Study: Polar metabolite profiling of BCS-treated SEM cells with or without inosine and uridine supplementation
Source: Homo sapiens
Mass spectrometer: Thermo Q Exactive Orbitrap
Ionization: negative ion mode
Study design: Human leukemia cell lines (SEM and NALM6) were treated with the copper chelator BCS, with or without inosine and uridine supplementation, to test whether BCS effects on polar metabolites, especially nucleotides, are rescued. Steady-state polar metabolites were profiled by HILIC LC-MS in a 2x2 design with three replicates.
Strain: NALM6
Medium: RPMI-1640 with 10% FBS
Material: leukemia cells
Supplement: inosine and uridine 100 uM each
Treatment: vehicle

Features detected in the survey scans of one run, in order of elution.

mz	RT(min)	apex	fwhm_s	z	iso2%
235.978	4.84	1.1e6	13	-	-
154.995	4.84	1.0e6	17	-	-
200.984	4.86	9.4e5	26	-	-
202.014	4.86	7.5e5	8	-	-
366.971	4.88	1.1e6	17	-	-
306.843	4.88	6.3e5	10	-	-
492.932	4.90	1.1e6	12	-	-
255.233	4.90	1.0e6	20	-	-
721.159	4.94	7.9e5	9	-	-
155.977	4.96	8.9e5	13	-	-
123.010	4.96	6.9e5	9	-	-
126.987	4.96	6.7e5	9	-	-
138.969	4.98	8.2e5	21	-	-
76.748	4.98	5.8e5	24	-	-
257.955	5.00	1.7e6	9	-	-
258.029	5.01	9.6e5	18	-	-
176.019	5.01	7.4e5	9	-	-
273.969	5.03	9.3e5	8	-	-
138.993	5.07	1.4e6	8	-	-
88.218	5.07	6.1e5	10	-	-
262.983	5.09	9.4e5	8	-	-
215.988	5.09	7.1e5	22	-	-
153.990	5.11	1.0e6	45	-	-
156.003	5.11	7.8e5	12	-	-
137.106	5.11	6.9e5	27	-	-
138.003	5.13	1.6e6	28	-	-
228.951	5.15	1.1e6	17	-	-
88.108	5.15	7.8e5	52	-	-
148.995	5.15	7.7e5	38	-	-
176.985	5.17	5.5e5	8	-	-
151.995	5.21	5.9e5	9	-	-
394.915	5.23	1.8e6	39	-	-
395.022	5.23	1.7e6	8	-	-
257.955	5.23	1.6e6	10	-	-
243.985	5.23	5.9e5	12	-	-
721.159	5.25	8.9e5	43	-	-
123.010	5.25	8.1e5	20	-	-
235.978	5.25	7.4e5	22	-	-
339.201	5.25	5.3e5	18	-	-
98.994	5.25	4.4e5	5	-	-
595.981	5.26	1.3e6	27	-	-
178.993	5.28	7.5e5	21	-	-
139.024	5.30	6.4e5	32	-	-
593.982	5.32	1.4e6	55	-	-
152.986	5.32	1.3e6	10	-	-
94.981	5.32	8.9e5	21	-	-
187.043	5.32	8.5e5	12	-	-
307.969	5.32	5.9e5	7	-	-
159.031	5.34	8.2e5	18	-	-
311.168	5.34	8.2e5	31	-	-
234.985	5.34	5.8e5	7	-	-
94.996	5.36	1.1e6	9	-	-
277.990	5.38	1.0e6	32	-	-
625.951	5.38	9.7e5	40	-	-
294.993	5.38	5.0e5	12	-	-
394.893	5.42	5.0e5	15	-	-
141.021	5.44	1.3e6	16	-	-
426.954	5.44	8.3e5	50	-	-
214.996	5.44	6.9e5	22	-	-
164.019	5.44	5.5e5	8	-	-
153.947	5.44	4.5e5	14	-	-
394.876	5.48	6.4e5	23	-	-
377.053	5.50	1.0e6	16	-	-
90.028	5.51	1.3e6	50	-	-
395.022	5.51	9.6e5	8	-	-
364.991	5.51	6.0e5	10	-	-
76.748	5.51	3.7e5	16	-	-
588.991	5.53	5.7e5	25	-	-
228.009	5.53	4.8e5	9	-	-
258.090	5.55	1.5e6	10	-	-
94.996	5.55	8.9e5	10	-	-
88.218	5.55	5.2e5	6	-	-
394.764	5.57	1.4e6	6	-	-
257.959	5.57	8.3e5	7	-	-
98.994	5.57	5.2e5	33	-	-
117.021	5.57	4.7e5	9	-	-
197.738	5.57	4.3e5	25	-	-
152.986	5.59	1.8e6	20	-	-
395.941	5.59	1.2e6	61	-	-
235.978	5.59	5.6e5	6	-	-
790.865	5.61	1.3e6	16	-	-
301.011	5.61	1.1e6	16	-	-
202.988	5.61	7.7e5	12	-	-
208.987	5.61	6.2e5	16	-	-
198.015	5.61	5.7e5	8	-	-
88.218	5.61	5.2e5	14	-	-
281.051	5.63	1.1e6	21	-	-
212.018	5.63	6.5e5	15	-	-
243.985	5.63	5.5e5	14	-	-
257.871	5.65	1.5e6	15	-	-
71.014	5.65	1.3e6	28	-	-
229.016	5.65	4.6e5	14	-	-
83.014	5.67	1.4e6	31	-	-
106.997	5.67	1.3e6	17	-	-
258.094	5.67	1.0e6	17	-	-
378.970	5.67	5.6e5	38	-	-
257.951	5.67	4.7e5	7	-	-
492.932	5.69	7.9e5	21	-	-
226.997	5.69	7.8e5	18	-	-
78.906	5.69	4.8e5	21	-	-
347.026	5.71	1.5e6	28	-	-
263.041	5.71	1.2e6	17	-	-
197.978	5.71	7.4e5	10	-	-
137.106	5.71	4.8e5	7	-	-
124.989	5.71	4.2e5	32	-	-
395.046	5.73	6.6e5	9	-	-
394.908	5.75	8.1e5	14	-	-
172.027	5.75	7.6e5	15	-	-
152.994	5.75	5.4e5	7	-	-
260.969	5.75	5.1e5	8	-	-
151.995	5.75	4.8e5	16	-	-
234.985	5.75	4.2e5	6	-	-
154.016	5.76	1.8e6	52	-	-
144.003	5.76	7.6e5	24	-	-
115.005	5.76	6.1e5	18	-	-
94.981	5.76	3.8e5	10	-	-
394.745	5.78	7.7e5	22	-	-
73.029	5.78	3.8e5	6	-	-
154.964	5.80	1.3e6	8	-	-
174.013	5.80	1.1e6	13	-	-
257.868	5.80	7.9e5	8	-	-
395.186	5.80	6.5e5	15	-	-
735.175	5.80	4.7e5	12	-	-
372.958	5.82	5.0e5	31	-	-
306.843	5.82	2.7e5	10	-	-
828.897	5.84	3.6e5	25	-	-
152.986	5.86	1.4e6	28	-	-
137.106	5.88	4.0e5	7	-	-
139.987	5.88	3.3e5	13	-	-
813.925	5.90	1.5e6	86	-	-
269.039	5.90	3.7e5	20	-	-
815.922	5.90	3.3e5	20	-	-
394.763	5.92	9.4e5	13	-	-
116.073	5.92	8.9e5	25	-	-
276.016	5.92	4.3e5	24	-	-
98.025	5.92	2.0e5	8	-	-
428.932	5.94	5.5e5	17	-	-
417.951	5.94	2.6e5	17	-	-
261.973	5.94	2.6e5	13	-	-
373.022	5.96	1.1e6	39	-	-
605.002	5.96	2.9e5	15	-	-
243.990	5.96	2.9e5	16	-	-
401.058	5.96	2.4e5	12	-	-
169.989	5.96	2.4e5	10	-	-
186.046	5.96	2.1e5	15	-	-
307.048	5.98	1.4e6	14	-	-
87.009	5.98	1.1e6	38	-	-
425.003	5.98	8.5e5	7	-	-
122.087	5.98	7.8e5	30	-	-
625.951	5.98	7.2e5	20	-	-
427.054	5.98	6.4e5	16	-	-
685.013	5.98	6.1e5	12	-	-
408.059	5.98	4.4e5	13	-	-
115.022	5.98	2.4e5	15	-	-
85.004	5.98	1.4e5	8	-	-
187.043	5.99	8.5e5	22	-	-
228.994	5.99	3.7e5	20	-	-
189.005	5.99	3.1e5	30	-	-
120.071	6.03	5.7e5	18	-	-
112.005	6.05	2.6e5	9	-	-
141.019	6.07	3.9e5	28	-	-
760.969	6.07	3.2e5	27	-	-
394.900	6.07	2.8e5	8	-	-
432.921	6.07	2.3e5	22	-	-
154.997	6.09	2.4e5	8	-	-
98.994	6.09	1.9e5	9	-	-
258.093	6.09	1.4e5	7	-	-
337.042	6.11	3.7e5	18	-	-
138.984	6.11	2.3e5	10	-	-
197.978	6.11	1.7e5	9	-	-
307.129	6.11	1.6e5	8	-	-
814.920	6.13	1.0e6	62	-	-
75.009	6.13	9.4e5	7	-	-
201.026	6.13	7.8e5	14	-	-
834.904	6.13	5.6e5	27	-	-
379.978	6.13	5.5e5	20	-	-
381.048	6.13	2.8e5	18	-	-
395.761	6.13	1.7e5	12	-	-
355.053	6.15	6.9e5	13	-	-
302.052	6.15	4.4e5	22	-	-
203.995	6.15	1.9e5	14	-	-
261.042	6.17	8.4e5	10	-	-
320.063	6.17	4.0e5	22	-	-
217.053	6.17	3.8e5	8	-	-
490.953	6.17	2.7e5	6	-	-
139.024	6.17	1.4e5	9	-	-
247.027	6.19	1.2e6	6	-	-
288.975	6.19	5.4e5	13	-	-
246.030	6.19	3.3e5	3	-	-
152.004	6.19	2.3e5	9	-	-
325.067	6.19	1.6e5	32	-	-
254.016	6.21	1.8e6	12	1	-
187.099	6.21	1.4e6	10	1	-
287.041	6.21	1.1e6	14	-	-
142.016	6.21	8.8e5	14	-	-
158.015	6.21	8.4e5	6	-	-
249.062	6.21	7.9e5	13	-	-
236.005	6.21	6.3e5	10	-	-
187.026	6.21	6.3e5	13	-	-
335.062	6.21	5.0e5	10	-	-
